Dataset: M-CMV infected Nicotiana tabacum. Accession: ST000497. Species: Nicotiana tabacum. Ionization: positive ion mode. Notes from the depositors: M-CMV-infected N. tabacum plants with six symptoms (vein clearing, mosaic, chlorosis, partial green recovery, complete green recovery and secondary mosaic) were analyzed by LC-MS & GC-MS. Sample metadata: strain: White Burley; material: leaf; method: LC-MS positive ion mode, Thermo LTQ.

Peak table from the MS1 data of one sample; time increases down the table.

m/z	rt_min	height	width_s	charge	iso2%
669.4	5.24	3.9e5	3	1	-
345.5	5.24	3.3e5	3	-	-
648.4	5.24	3.0e5	2	1	-
668.5	5.24	2.0e5	2	-	-
377.3	5.24	6.7e4	2	-	-
683.2	5.24	6.4e4	2	1	26
296.2	5.25	1.1e5	1	1	-
235.3	5.26	1.0e5	2	1	-
701.5	5.26	3.4e5	2	1	9
696.3	5.26	1.2e5	2	-	-
729.5	5.26	6.5e4	1	1	-
856.7	5.26	6.3e4	3	1	-
340.3	5.27	4.4e5	2	1	5
339.5	5.27	1.8e5	4	-	-
671.6	5.27	1.6e5	2	1	-
666.3	5.27	8.7e4	2	1	-
289.4	5.27	7.3e4	2	-	-
249.3	5.28	1.1e5	2	1	-
338.4	5.29	5.1e5	4	-	-
675.4	5.29	7.7e4	3	1	16
360.3	5.30	4.3e5	2	1	5
365.3	5.30	2.0e5	1	1	10
697.3	5.30	8.3e4	4	1	17
255.4	5.31	1.6e6	1	1	3
277.4	5.31	1.4e5	2	-	-
555.2	5.32	2.1e5	2	1	-
220.3	5.32	6.7e4	2	1	-
279.2	5.32	3.7e6	2	1	3
301.2	5.32	7.4e5	2	1	-
579.1	5.32	6.5e5	2	1	9
504.2	5.32	2.6e5	2	-	-
573.6	5.32	2.2e5	2	-	-
86.9	5.32	2.0e5	63	-	-
578.4	5.32	1.4e5	4	-	-
295.4	5.33	8.5e4	3	-	-
271.3	5.34	1.4e5	2	-	-
399.4	5.36	1.1e5	2	1	-
96.3	5.37	2.6e5	3	-	-
699.7	5.39	1.0e6	1	1	-
694.2	5.39	4.5e5	1	1	10
965.9	5.39	1.7e5	5	1	18
719.7	5.39	1.5e5	2	1	-
288.5	5.39	1.0e5	3	-	-
767.3	5.39	9.1e4	1	1	-
369.3	5.39	6.3e4	2	1	-
310.3	5.39	6.3e4	2	1	-
960.6	5.40	6.4e4	5	1	-
717.6	5.40	6.4e4	2	1	-
289.3	5.41	3.1e6	2	1	3
329.4	5.41	1.6e6	2	1	3
559.5	5.41	2.6e5	2	-	-
303.3	5.41	2.5e5	2	-	-
577.6	5.41	1.4e5	2	1	-
397.1	5.41	7.7e4	2	1	-
271.3	5.42	9.4e5	2	1	10
306.2	5.42	3.5e5	2	1	6
324.0	5.42	9.4e5	2	1	3
323.2	5.42	1.1e5	3	-	-
304.1	5.43	7.2e5	2	1	-
309.3	5.43	1.3e5	2	-	-
632.5	5.43	6.9e4	6	1	-
287.2	5.43	6.8e4	2	-	-
537.6	5.45	3.6e5	2	1	6
532.3	5.45	1.9e5	1	1	-
937.8	5.46	5.8e5	4	1	17
932.5	5.46	1.6e5	5	1	27
765.7	5.46	1.1e5	3	1	21
701.6	5.47	2.2e5	2	1	-
299.3	5.48	6.9e4	2	-	-
321.4	5.48	6.5e4	3	-	-
289.3	5.49	2.5e6	2	1	3
329.4	5.49	1.4e6	2	1	3
635.2	5.49	1.1e6	2	1	10
271.3	5.49	8.1e5	2	1	-
306.1	5.49	6.2e5	2	1	-
559.6	5.49	2.0e5	2	1	9
305.4	5.49	1.3e5	2	-	-
634.6	5.49	1.3e5	2	-	-
303.3	5.49	8.9e4	2	-	-
742.4	5.49	7.0e4	2	1	20
747.7	5.50	2.3e5	2	1	12
794.5	5.50	1.9e5	3	1	18
799.8	5.51	5.1e5	2	1	18
779.8	5.51	1.2e5	2	-	-
777.8	5.51	6.8e4	2	1	-
318.3	5.51	6.5e4	3	1	-
745.7	5.51	2.0e5	2	1	-
379.2	5.52	2.2e5	2	1	4
654.3	5.52	1.6e5	2	1	13
637.4	5.52	1.1e5	2	1	-
780.7	5.53	2.6e5	2	1	26
324.3	5.53	1.0e5	2	1	16
316.3	5.53	8.5e4	5	-	-
723.7	5.53	8.4e4	2	1	-
677.7	5.53	8.1e4	2	-	-
289.3	5.53	1.8e5	2	-	-
271.3	5.53	1.1e5	2	-	-
758.7	5.54	5.0e5	5	1	25
769.8	5.55	1.7e6	3	1	12
837.5	5.55	6.5e4	5	1	-
764.4	5.55	1.4e6	3	1	12
585.7	5.55	1.2e5	3	1	12
325.4	5.58	8.0e4	2	1	-
907.7	5.59	1.6e5	5	1	-
716.6	5.59	6.3e4	4	-	-
332.2	5.60	1.2e5	2	1	-
758.3	5.60	8.3e4	6	-	-
329.4	5.60	6.3e4	2	-	-
887.8	5.61	9.2e4	18	-	-
699.7	5.62	1.2e5	18	-	-
496.6	5.63	6.2e4	2	-	-
885.7	5.64	2.6e5	12	1	-
953.8	5.65	9.9e4	3	-	-
731.8	5.65	6.8e4	2	1	14
959.8	5.66	2.7e6	3	1	17
954.5	5.66	9.6e5	3	1	16
444.4	5.66	1.3e5	2	1	-
784.8	5.67	1.4e5	4	-	-
536.2	5.68	1.7e5	2	1	27
538.3	5.68	6.5e4	3	1	17
874.8	5.68	7.2e4	14	1	-
806.8	5.68	6.2e4	4	1	-
785.8	5.70	9.4e4	4	-	-
96.0	5.71	7.6e4	6	-	-
256.4	5.72	2.5e5	2	1	-
601.5	5.72	1.8e5	2	1	12
829.8	5.72	1.7e5	2	1	-
278.5	5.72	7.9e4	2	-	-
871.8	5.73	1.3e6	14	1	19
306.1	5.73	2.0e5	2	1	-
289.3	5.73	1.7e5	2	1	-
311.4	5.73	9.8e4	2	1	-
832.1	5.73	8.2e4	4	1	-
271.3	5.73	7.4e4	5	-	-
357.5	5.73	7.4e4	2	1	-
915.9	5.73	6.6e4	3	1	-
685.3	5.74	7.0e4	5	-	-
783.8	5.75	8.5e4	3	-	-
282.4	5.76	1.1e5	2	1	-
348.2	5.77	1.5e6	2	1	3
353.5	5.77	1.4e6	2	1	3
683.1	5.77	6.1e5	2	1	-
893.7	5.77	2.6e5	8	1	21
331.3	5.77	1.5e5	2	1	9
421.3	5.77	7.1e4	2	1	13
772.5	5.78	1.7e5	3	1	-
777.8	5.79	3.6e5	5	1	-
601.6	5.79	1.0e5	2	1	-
779.8	5.83	1.8e5	6	1	-
774.6	5.83	6.6e4	8	-	-
756.7	5.84	1.3e5	3	1	17
941.9	5.85	1.4e5	6	1	-
936.7	5.85	6.8e4	5	1	19
935.9	5.85	6.6e4	5	-	-
771.8	5.86	7.4e5	3	1	15
766.5	5.86	2.9e5	3	1	12
782.8	5.86	7.7e4	4	1	-
813.8	5.86	1.8e5	3	1	14
429.6	5.86	6.1e4	3	1	-
551.6	5.92	2.3e5	2	1	10
803.8	5.93	2.5e5	5	1	-
811.8	5.93	2.0e5	3	1	-
599.5	5.93	1.4e5	4	1	24
568.6	5.93	1.4e5	2	1	20
806.0	5.94	1.1e5	4	-	-
808.8	5.96	1.2e5	3	1	21
786.8	5.96	1.2e5	7	1	23
680.3	5.96	1.2e5	3	1	15
806.8	5.97	1.4e5	3	1	-
784.8	5.97	1.0e5	3	1	-
939.9	5.97	1.0e5	3	1	-
961.8	5.97	9.1e4	2	1	23
663.6	5.97	2.5e5	3	1	11
284.5	5.97	1.9e5	2	1	4
865.4	5.97	6.4e4	4	1	-
792.5	6.00	2.8e6	4	1	15
791.9	6.00	6.9e5	3	-	-
613.7	6.00	3.1e5	3	1	12
391.2	6.00	2.9e5	2	1	6
797.8	6.02	2.3e6	5	1	13
388.1	6.02	7.4e4	1	1	-
376.3	6.03	2.3e6	2	1	3
739.0	6.03	1.5e6	2	1	6
381.4	6.03	9.9e5	2	1	4
714.4	6.03	2.5e5	3	1	12
359.3	6.03	2.3e5	2	1	5
375.7	6.04	2.4e5	2	-	-
770.5	6.04	1.1e5	5	1	-
775.8	6.06	4.2e5	2	1	17
700.6	6.06	2.0e5	5	-	-
602.5	6.06	1.9e5	2	1	9
782.6	6.06	7.8e4	4	1	-
736.8	6.07	3.4e5	5	-	-
607.7	6.07	1.1e5	3	-	-
775.2	6.07	6.8e4	6	-	-
610.4	6.07	6.2e4	4	-	-
801.8	6.07	1.1e6	3	1	-
796.4	6.07	1.8e5	4	-	-
805.9	6.08	1.1e5	3	-	-
593.5	6.09	2.1e5	2	1	9
699.9	6.09	1.1e5	3	-	-
701.6	6.09	9.1e4	5	-	-
951.9	6.09	8.5e4	3	1	-
965.9	6.09	1.6e5	2	1	-
737.9	6.09	1.4e5	5	-	-
705.9	6.09	7.4e4	3	1	-
210.2	6.09	6.8e4	3	-	-
785.8	6.10	9.1e4	2	1	-
417.5	6.11	6.8e5	3	1	5
814.8	6.11	1.6e5	3	1	12
395.3	6.11	1.4e7	2	1	4
811.2	6.11	8.5e6	2	1	13
806.7	6.11	3.1e6	2	-	-
411.8	6.11	5.5e5	3	1	-
808.4	6.11	4.3e5	2	1	-
826.7	6.11	1.5e5	3	1	17
715.4	6.11	8.2e4	3	1	15
409.4	6.11	6.3e4	3	-	-
805.3	6.12	8.0e6	2	-	-
810.3	6.12	1.2e6	2	-	-
412.1	6.12	3.5e5	3	1	-
411.0	6.12	2.2e5	3	-	-
825.8	6.12	6.7e4	3	-	-
589.6	6.15	8.1e4	3	1	-
612.5	6.15	7.4e4	7	-	-
613.7	6.16	1.2e5	5	1	-
608.5	6.17	7.7e5	4	1	-
967.9	6.17	1.4e5	5	1	27
962.5	6.18	6.7e4	4	-	-
610.5	6.20	7.4e5	6	1	-
615.8	6.20	1.0e5	5	1	-
803.8	6.21	7.1e4	5	-	-
798.6	6.21	6.9e4	4	-	-
634.5	6.21	2.9e5	5	1	14
805.9	6.21	6.7e4	6	1	27
931.8	6.23	4.4e5	2	1	17
926.5	6.23	2.9e5	2	1	16
700.5	6.24	2.7e5	10	1	19
742.5	6.24	7.5e4	4	-	-
747.8	6.24	6.4e4	3	1	14
768.4	6.25	3.5e5	4	1	19
773.8	6.25	2.2e5	4	1	16
160.9	6.26	8.0e4	10	-	-
764.5	6.26	6.1e4	3	1	24
800.5	6.27	8.7e4	6	-	-
767.8	6.27	8.5e4	3	-	-
642.4	6.27	6.3e4	4	1	11
780.7	6.27	1.0e5	3	1	19
198.9	6.33	7.9e4	15	-	-
96.8	6.34	1.0e6	13	1	-
182.0	6.35	8.9e4	8	-	-
205.1	6.35	7.0e4	17	-	-
198.1	6.41	8.6e4	31	-	-
95.6	6.41	7.1e4	7	-	-
195.8	6.42	2.3e5	23	-	-
304.1	6.45	9.5e4	38	-	-
180.1	6.45	8.3e4	34	-	-
84.0	6.48	1.1e5	24	-	-
116.0	6.48	6.6e4	40	-	-
96.2	6.68	8.2e4	3	-	-
